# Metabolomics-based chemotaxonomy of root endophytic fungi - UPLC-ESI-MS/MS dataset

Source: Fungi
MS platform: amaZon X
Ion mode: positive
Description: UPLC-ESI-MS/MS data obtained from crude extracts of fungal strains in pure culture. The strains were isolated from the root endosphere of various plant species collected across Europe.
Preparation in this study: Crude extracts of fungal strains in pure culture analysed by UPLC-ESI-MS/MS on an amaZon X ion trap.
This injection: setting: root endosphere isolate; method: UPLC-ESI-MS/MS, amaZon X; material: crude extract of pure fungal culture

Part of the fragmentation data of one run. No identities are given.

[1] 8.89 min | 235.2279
    121.060 262
    131.133 184
    135.162 72
    159.062 244
    159.994 65
    163.080 257
    164.970 113
    173.014 288
    174.039 87
    176.050 227
    179.001 72
    189.093 999
    191.079 418
    192.041 101
    193.016 365
    203.002 73
    206.969 103
    217.039 928

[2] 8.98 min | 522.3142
    463.003 103
    464.049 20
    478.965 59
    480.105 26
    506.084 24
    506.993 999
    507.958 275
    508.922 42

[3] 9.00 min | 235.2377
    107.147 80
    131.033 114
    135.135 286
    149.147 74
    159.077 276
    163.138 240
    173.112 181
    175.094 90
    175.996 155
    179.115 108
    189.026 999
    190.998 520
    192.182 74
    193.161 308
    202.928 117
    203.928 88
    204.988 85
    217.049 813

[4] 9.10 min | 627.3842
    228.088 26
    311.139 22
    328.141 731
    329.133 148
    389.228 29
    444.129 28
    507.109 32
    508.015 42
    544.108 26
    562.085 23
    590.161 53
    591.241 44
    592.163 999
    593.120 397
    608.091 117
    609.126 56
    610.146 68
    610.905 22

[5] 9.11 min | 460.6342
    161.062 22
    189.019 45
    207.075 104
    208.092 37
    283.083 50
    285.136 79
    299.176 45
    301.163 24
    303.111 28
    383.257 41
    407.241 40
    423.246 26
    425.241 382
    426.246 124
    441.273 105
    442.303 36
    443.255 999
    444.237 169

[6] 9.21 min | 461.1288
    189.119 40
    207.101 95
    267.114 46
    283.137 97
    285.129 95
    298.086 38
    383.241 44
    401.659 37
    405.111 33
    407.222 45
    423.407 48
    424.154 35
    425.201 276
    426.266 100
    441.231 383
    442.213 182
    443.231 999
    444.297 255

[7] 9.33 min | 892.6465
    328.120 85
    656.073 36
    712.202 33
    730.254 999
    738.306 36
    739.201 36
    756.224 191
    774.244 211
    791.244 36
    820.351 38
    838.275 193
    843.113 86
    856.336 319
    873.394 59
    873.740 38
    874.337 472
    874.778 38
    875.259 38

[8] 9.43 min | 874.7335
    421.116 176
    549.210 999
    550.182 303
    575.252 155
    628.085 252
    709.259 121
    730.280 268
    738.211 176
    756.249 394
    774.197 170
    794.298 105
    820.294 112
    825.314 160
    838.325 418
    842.377 395
    843.350 251
    856.315 998
    857.308 282

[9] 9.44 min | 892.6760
    328.143 70
    432.218 62
    481.278 76
    612.125 66
    728.305 75
    730.254 999
    738.245 102
    756.301 233
    774.270 170
    838.349 226
    843.319 62
    856.351 294
    871.779 65
    872.344 233
    872.965 61
    873.338 99
    873.797 70
    874.295 521

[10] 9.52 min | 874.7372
    326.123 155
    549.259 290
    575.239 101
    606.606 79
    709.216 84
    713.240 90
    730.255 525
    738.222 188
    755.417 89
    756.265 999
    757.207 84
    802.304 75
    820.280 143
    825.331 73
    838.299 692
    842.344 114
    856.304 926
    857.354 101

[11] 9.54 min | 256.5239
    122.988 63
    129.115 97
    130.145 117
    158.084 118
    163.115 113
    167.075 134
    180.115 53
    186.084 95
    200.137 112
    213.073 112
    219.084 427
    219.254 74
    233.022 173
    237.214 999

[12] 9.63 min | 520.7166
    184.058 999
    185.086 71
    502.263 799
    503.261 218
    504.274 34
    506.967 79

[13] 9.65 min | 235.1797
    129.112 61
    131.096 242
    133.044 112
    135.114 84
    149.004 64
    159.145 197
    160.022 74
    163.014 190
    164.917 91
    172.979 339
    189.034 999
    191.067 469
    192.134 154
    193.039 295
    205.008 173
    207.028 101
    217.012 819
    219.004 62

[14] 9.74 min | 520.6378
    184.046 763
    185.065 57
    356.239 29
    463.007 115
    464.039 33
    479.015 92
    485.054 32
    488.986 28
    492.903 22
    501.792 24
    502.257 515
    503.197 234
    504.117 39
    504.971 68
    505.967 24
    506.984 999
    508.032 199
    510.179 24

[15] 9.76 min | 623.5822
    310.172 95
    318.028 94
    320.032 88
    336.011 106
    337.280 135
    369.165 202
    423.144 999
    441.220 102
    477.271 364
    478.113 114
    495.150 389
    551.074 499
    569.120 253
    584.984 115
    586.022 122
    606.049 190
    612.837 144
    615.803 116

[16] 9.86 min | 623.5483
    293.135 335
    326.210 363
    369.016 293
    423.172 563
    477.071 406
    489.455 350
    496.029 304
    522.035 378
    538.465 355
    558.070 298
    569.104 315
    573.163 309
    585.988 305
    591.197 392
    604.179 806
    605.096 999
    606.250 756
    607.158 455

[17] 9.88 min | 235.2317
    107.082 85
    135.019 101
    137.060 77
    149.055 191
    159.072 370
    163.065 167
    164.963 67
    173.031 307
    174.025 138
    176.046 150
    179.103 103
    189.021 950
    191.127 523
    192.005 124
    192.975 300
    205.008 93
    217.020 999
    219.972 108

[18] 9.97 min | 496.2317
    184.084 35
    296.082 999
    297.081 172
    314.098 136
    315.054 25

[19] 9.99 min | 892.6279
    328.199 125
    728.259 999
    729.242 542
    730.253 822
    754.217 138
    755.177 125
    756.256 328
    774.263 140
    820.371 121
    836.369 181
    838.372 214
    854.336 635
    855.307 278
    856.297 406
    872.325 640
    872.971 181
    873.299 254
    874.327 595

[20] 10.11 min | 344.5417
    120.086 772
    184.991 297
    187.050 127
    224.991 139
    225.973 117
    240.217 649
    243.178 305
    244.912 478
    293.053 138
    300.285 999
    301.048 354
    311.885 123
    312.090 117
    325.087 632
    327.033 506
    329.992 159
    331.964 121
    342.055 127

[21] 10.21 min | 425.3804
    187.034 221
    197.080 182
    207.142 109
    209.105 285
    227.125 210
    243.120 412
    244.045 547
    245.116 486
    249.129 150
    267.089 999
    268.097 182
    285.137 492
    286.111 151
    389.223 261
    406.251 311
    407.239 631
    408.282 292
    409.236 314

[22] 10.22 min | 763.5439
    369.155 49
    423.163 80
    441.169 119
    465.210 74
    491.117 89
    495.203 64
    519.197 64
    545.162 98
    563.211 97
    617.197 47
    635.153 34
    665.201 77
    691.188 335
    692.122 113
    719.234 999
    720.268 320
    721.240 68
    743.284 40

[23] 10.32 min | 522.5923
    184.039 999
    185.079 42
    504.286 600
    505.321 168
    506.242 22
    506.952 118
    508.036 28

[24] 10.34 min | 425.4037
    223.066 114
    227.104 86
    229.118 108
    267.137 208
    283.135 255
    285.093 152
    305.144 141
    307.198 105
    322.278 298
    323.170 125
    337.121 170
    377.216 96
    379.240 260
    389.188 156
    406.199 174
    407.234 999
    408.257 311
    409.275 116

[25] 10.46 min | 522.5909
    184.079 373
    348.960 28
    395.327 28
    399.123 25
    462.996 85
    475.142 26
    476.069 27
    478.211 36
    479.076 54
    480.062 37
    492.031 27
    503.175 56
    504.301 999
    505.267 284
    506.420 55
    506.968 894
    507.983 235
    509.018 65

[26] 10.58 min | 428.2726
    205.241 20
    267.090 23
    270.899 25
    287.152 31
    309.272 999
    310.240 192
    327.194 56
    381.234 22
    408.139 31
    409.208 195
    410.181 81

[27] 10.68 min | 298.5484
    180.014 145
    212.990 80
    252.083 34
    268.303 66
    279.969 999
    280.993 103

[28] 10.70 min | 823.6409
    369.159 98
    423.215 332
    424.158 61
    441.116 72
    477.188 202
    551.168 98
    569.132 558
    570.084 87
    623.185 999
    624.163 308
    641.275 95
    677.221 353
    678.292 133
    695.187 180
    751.251 421
    752.209 125
    769.262 628
    770.309 153

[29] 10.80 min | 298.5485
    153.003 34
    163.094 32
    180.013 415
    181.074 79
    183.157 109
    243.211 33
    261.117 52
    262.114 24
    279.207 530
    280.051 999
    281.066 68

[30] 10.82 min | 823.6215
    423.198 538
    477.122 200
    569.198 476
    623.226 999
    624.222 236
    625.355 244
    677.281 415
    678.235 226
    695.167 198
    751.315 611
    769.244 930
    803.163 251
    804.400 542
    805.315 450
    808.272 212
    819.952 259
    820.443 217
    821.576 342

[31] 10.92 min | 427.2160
    123.128 122
    149.074 101
    229.128 170
    261.118 138
    267.107 87
    269.131 228
    271.146 107
    283.120 169
    284.125 135
    285.139 251
    287.118 212
    325.121 132
    339.213 154
    369.260 288
    391.171 69
    407.239 152
    409.249 999
    410.249 298

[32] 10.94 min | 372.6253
    102.067 45
    120.133 999
    139.022 37
    172.022 80
    228.007 60
    229.084 39
    289.116 74
    297.117 77
    310.303 79
    325.709 81
    328.323 806
    329.317 121
    331.290 66
    335.209 48
    351.958 67
    353.172 71
    354.162 141
    357.084 46

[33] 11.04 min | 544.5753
    173.050 52
    175.111 100
    189.079 27
    191.065 29
    239.126 25
    241.184 25
    251.133 30
    267.091 32
    269.076 71
    293.138 24
    295.112 31
    377.271 999
    378.324 190
    393.222 172
    394.288 43
    411.263 162
    510.089 26
    526.292 45

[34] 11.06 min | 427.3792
    189.070 251
    231.187 91
    267.140 147
    269.119 114
    283.152 344
    285.140 848
    286.156 147
    319.139 101
    323.189 90
    324.311 999
    325.283 270
    327.149 89
    337.138 203
    389.195 120
    407.257 782
    408.283 155
    409.264 259
    410.333 92

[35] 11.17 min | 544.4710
    175.081 152
    176.990 94
    329.166 174
    377.274 999
    378.202 287
    393.342 156
    411.261 180
    431.162 85
    463.240 221
    464.191 105
    465.265 95
    480.179 86
    512.355 97
    525.281 338
    526.139 281
    526.333 171
    527.025 112
    529.333 240

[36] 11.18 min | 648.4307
    236.058 25
    247.153 38
    292.047 57
    317.159 108
    318.153 42
    319.247 79
    320.176 35
    335.182 45
    336.087 37
    354.070 191
    355.082 29
    560.152 43
    601.184 56
    614.647 27
    618.251 999
    619.257 356
    630.228 38
    631.241 24

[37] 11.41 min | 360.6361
    116.079 33
    261.977 39
    268.309 999
    269.322 218
    275.084 22
    289.114 52
    290.111 31
    300.954 24
    301.143 30
    323.307 28
    339.178 26
    340.911 23
    341.362 149
    359.053 23

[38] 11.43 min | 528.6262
    171.035 85
    273.070 145
    314.897 51
    327.177 90
    328.138 49
    329.237 44
    411.204 43
    413.198 66
    429.117 108
    468.094 80
    482.418 61
    483.132 51
    483.353 46
    498.180 57
    509.280 213
    510.311 999
    511.315 554
    512.264 165

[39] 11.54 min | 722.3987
    389.223 134
    410.123 150
    549.283 175
    562.242 202
    564.198 144
    586.197 196
    657.317 130
    668.292 178
    674.312 179
    675.250 148
    676.246 139
    684.307 309
    685.361 235
    686.256 182
    702.266 679
    703.309 478
    704.346 999
    705.286 282

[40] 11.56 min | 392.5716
    131.077 283
    135.130 297
    145.108 420
    147.133 276
    159.053 325
    172.078 999
    174.089 790
    215.130 276
    249.084 322
    251.058 258
    267.104 794
    268.171 510
    321.179 343
    333.202 379
    364.210 259
    373.214 338
    375.296 415
    377.231 369

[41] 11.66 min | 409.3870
    185.088 98
    195.044 193
    209.166 91
    211.064 108
    213.039 607
    251.106 165
    263.163 152
    265.126 119
    267.117 999
    268.143 264
    295.118 192
    307.134 117
    309.182 555
    310.173 96
    321.150 387
    335.136 171
    378.115 161
    391.260 264

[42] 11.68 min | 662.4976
    218.060 183
    336.147 808
    337.183 173
    351.210 110
    367.270 50
    389.205 48
    393.256 60
    449.125 285
    449.252 96
    450.147 103
    495.230 67
    549.217 999
    550.170 292
    551.235 97
    607.269 83
    643.234 100
    644.332 59
    645.249 126

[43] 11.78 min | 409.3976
    171.073 170
    173.060 999
    174.046 142
    187.121 138
    197.063 141
    199.077 156
    213.064 408
    223.119 178
    225.112 224
    227.082 190
    249.070 244
    251.127 339
    265.119 452
    267.123 553
    268.070 170
    307.122 158
    321.161 201
    391.242 177

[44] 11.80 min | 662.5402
    297.185 313
    298.191 278
    336.158 413
    405.167 285
    406.159 283
    449.152 293
    495.258 405
    549.127 276
    551.235 841
    607.275 615
    616.292 249
    622.129 231
    642.336 424
    643.026 294
    643.312 999
    644.306 433
    645.144 332
    645.411 272

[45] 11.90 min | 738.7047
    456.345 26
    474.303 27
    517.191 27
    549.152 44
    563.183 24
    564.222 25
    596.165 22
    655.306 27
    691.300 999
    692.315 423
    693.346 50
    702.382 27
    720.301 206
    721.333 137
    722.269 26

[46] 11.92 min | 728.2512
    290.110 118
    318.113 271
    319.104 49
    320.086 999
    321.092 200
    431.076 33
    571.434 26
    626.428 31
    666.185 43
    682.055 27
    683.172 27
    690.256 29
    698.384 46
    706.040 29
    708.397 102
    710.492 58
    711.260 89
    711.443 32

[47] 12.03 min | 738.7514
    236.101 151
    456.333 999
    457.339 172
    458.404 69
    474.332 378
    482.304 260
    483.321 92
    500.383 92
    522.111 68
    627.159 102
    691.285 495
    692.303 269
    701.336 174
    707.195 85
    719.326 194
    719.716 84
    720.395 389
    721.276 124

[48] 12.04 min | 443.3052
    188.014 338
    261.095 321
    283.897 342
    301.200 346
    311.122 278
    336.246 261
    344.265 281
    361.118 390
    383.030 332
    402.845 472
    407.288 280
    407.742 296
    408.399 373
    423.312 999
    424.311 723
    425.152 657
    426.288 791
    438.425 367

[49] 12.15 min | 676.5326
    218.027 115
    232.080 62
    250.062 51
    336.083 853
    337.081 144
    350.160 601
    351.089 129
    354.098 89
    449.201 174
    463.209 305
    464.252 58
    549.196 406
    550.176 89
    563.209 999
    564.233 228
    600.251 113
    630.277 63
    631.220 65

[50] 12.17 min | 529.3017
    313.096 211
    327.167 144
    329.131 150
    356.308 300
    395.237 292
    397.196 633
    398.264 259
    413.216 209
    427.123 204
    429.135 265
    479.241 411
    482.406 174
    493.293 200
    495.339 324
    497.232 822
    510.188 260
    511.267 999
    512.242 631

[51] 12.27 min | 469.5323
    191.041 69
    259.178 53
    261.168 77
    295.897 51
    299.054 238
    299.317 113
    325.150 999
    326.145 217
    343.173 73
    413.059 65
    434.113 65
    435.309 50
    436.866 84
    450.061 132
    450.980 78
    453.235 107
    457.272 44
    466.772 43

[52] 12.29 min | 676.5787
    307.116 353
    336.132 911
    350.099 465
    380.231 627
    463.204 455
    481.227 477
    503.292 389
    546.211 369
    549.245 481
    563.200 889
    564.266 432
    579.196 496
    616.199 397
    641.225 489
    656.311 375
    657.289 999
    658.282 465
    659.245 644

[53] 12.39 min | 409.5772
    123.099 93
    133.115 53
    175.108 71
    199.191 46
    209.102 72
    211.116 646
    212.165 99
    213.136 110
    225.109 48
    245.095 54
    251.161 112
    263.146 54
    267.103 78
    269.094 999
    270.139 133
    321.135 82
    391.201 224
    392.213 75

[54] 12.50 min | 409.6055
    171.044 63
    175.127 70
    199.121 109
    211.104 704
    212.105 141
    213.119 129
    225.080 86
    251.148 91
    253.160 72
    265.095 87
    267.085 116
    269.127 999
    270.182 194
    285.138 121
    321.193 84
    339.193 72
    353.233 115
    391.253 356

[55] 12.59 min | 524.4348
    285.193 249
    298.064 243
    313.243 999
    314.231 281
    320.081 256
    327.124 858
    329.203 213
    359.148 704
    359.659 418
    360.092 288
    459.122 282
    477.282 813
    479.348 571
    494.735 219
    505.219 542
    506.405 555
    507.140 412
    507.341 338

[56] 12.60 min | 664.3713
    311.252 150
    332.093 102
    333.171 61
    334.105 999
    335.128 242
    336.090 88
    385.312 61
    435.184 66
    551.220 98
    607.307 87
    608.192 91
    617.120 88
    618.230 89
    619.232 57
    629.390 64
    644.516 74
    646.284 87
    662.341 67

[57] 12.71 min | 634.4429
    321.171 420
    322.257 127
    334.031 72
    336.091 166
    337.089 999
    338.098 201
    339.108 138
    352.035 91
    395.269 56
    534.163 68
    575.776 67
    578.382 64
    588.287 77
    599.314 68
    602.263 63
    614.545 65
    615.285 144
    617.399 80

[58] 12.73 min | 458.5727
    212.174 234
    213.182 29
    366.364 999
    367.361 204
    368.341 22
    376.072 54
    413.185 36
    422.297 25
    423.207 26
    436.030 27
    437.024 23
    439.324 30
    440.258 38
    441.236 21

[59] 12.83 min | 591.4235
    411.312 999
    412.332 267
    429.340 153
    430.305 54
    554.306 24

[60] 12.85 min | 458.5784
    189.093 175
    212.198 449
    366.323 999
    367.441 338
    376.088 331
    377.201 242
    413.225 150
    415.233 206
    416.941 273
    421.300 283
    423.315 214
    428.156 176
    432.188 185
    437.759 250
    439.279 874
    440.244 548
    441.245 767
    446.744 246

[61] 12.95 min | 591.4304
    296.086 112
    308.219 222
    411.317 999
    412.229 287
    429.327 189
    447.179 95
    546.326 104
    553.338 172
    554.296 324
    555.328 112
    556.249 245
    559.164 128
    572.300 168
    573.322 165
    574.246 469
    574.912 180
    575.363 171
    578.021 93

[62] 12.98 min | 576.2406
    266.103 69
    278.093 71
    398.205 32
    428.175 37
    430.252 49
    508.245 50
    509.317 39
    511.292 99
    512.278 32
    526.331 126
    527.269 92
    528.315 31
    529.237 237
    530.223 71
    540.326 202
    541.262 53
    558.243 999
    559.273 244

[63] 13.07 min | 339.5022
    149.126 65
    171.086 41
    177.150 51
    185.201 42
    199.133 59
    209.110 44
    213.180 71
    223.219 44
    227.109 54
    237.275 47
    241.086 49
    251.180 50
    255.195 146
    269.169 86
    303.285 338
    304.239 117
    321.281 999
    322.281 140

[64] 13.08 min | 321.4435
    111.087 49
    121.082 111
    123.105 59
    135.018 43
    137.138 21
    151.120 63
    155.186 40
    163.141 75
    165.052 20
    177.155 22
    193.193 25
    207.151 84
    247.159 70
    289.988 54
    303.232 999
    304.252 212

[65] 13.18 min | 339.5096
    139.084 69
    167.137 81
    168.929 84
    191.224 78
    213.113 129
    219.125 92
    223.158 136
    241.072 95
    269.186 64
    279.212 62
    283.013 107
    296.359 86
    303.288 353
    304.268 72
    311.053 83
    321.268 999
    322.255 211
    336.121 65

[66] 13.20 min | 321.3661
    161.987 135
    189.993 87
    272.123 67
    289.009 25
    290.078 999
    291.044 101
    303.250 70

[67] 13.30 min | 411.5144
    162.112 55
    173.060 58
    175.087 93
    191.089 118
    213.066 39
    215.097 84
    227.044 74
    230.995 40
    267.144 89
    269.075 53
    281.151 52
    309.111 57
    379.177 40
    392.297 79
    393.237 999
    394.257 371
    395.237 77
    399.924 37

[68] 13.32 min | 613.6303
    207.938 32
    235.971 40
    331.181 56
    332.030 161
    336.059 999
    337.082 145
    569.210 25
    594.325 108
    595.358 82
    596.283 38

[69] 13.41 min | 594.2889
    278.068 55
    280.166 42
    296.102 350
    298.066 47
    476.169 112
    477.177 51
    493.252 53
    509.259 50
    511.259 120
    526.241 78
    527.225 51
    529.293 103
    547.239 86
    558.260 326
    559.260 145
    575.169 42
    576.279 999
    577.282 375

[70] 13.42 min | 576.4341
    296.177 108
    400.171 176
    401.251 145
    458.229 136
    476.207 97
    482.391 114
    508.343 108
    511.160 137
    526.253 380
    527.293 294
    528.339 120
    529.325 199
    530.435 94
    531.158 90
    540.374 172
    557.064 104
    558.255 999
    559.257 184

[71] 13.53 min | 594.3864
    207.928 83
    294.124 84
    295.073 80
    296.071 577
    297.094 182
    308.176 185
    337.128 296
    476.266 164
    526.344 83
    528.246 109
    529.290 154
    547.317 117
    558.260 614
    559.382 143
    574.358 87
    575.229 142
    576.269 999
    577.215 339

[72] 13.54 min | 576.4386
    276.197 90
    280.166 137
    294.027 141
    296.108 174
    298.137 129
    364.081 134
    400.270 154
    414.327 129
    416.195 301
    445.352 93
    509.148 94
    526.270 111
    527.303 146
    529.154 112
    540.339 116
    557.325 234
    558.325 999
    559.311 309

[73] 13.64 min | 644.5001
    307.065 256
    341.239 342
    359.205 161
    361.182 263
    364.100 999
    366.091 888
    463.810 166
    464.215 211
    488.416 194
    497.178 146
    499.053 159
    587.272 373
    609.267 241
    615.270 179
    624.781 137
    625.268 384
    626.356 210
    627.336 279

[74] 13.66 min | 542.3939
    183.998 65
    256.264 243
    257.276 32
    263.038 26
    283.128 49
    284.247 83
    296.095 999
    297.082 168
    311.232 270
    312.247 69
    314.053 98
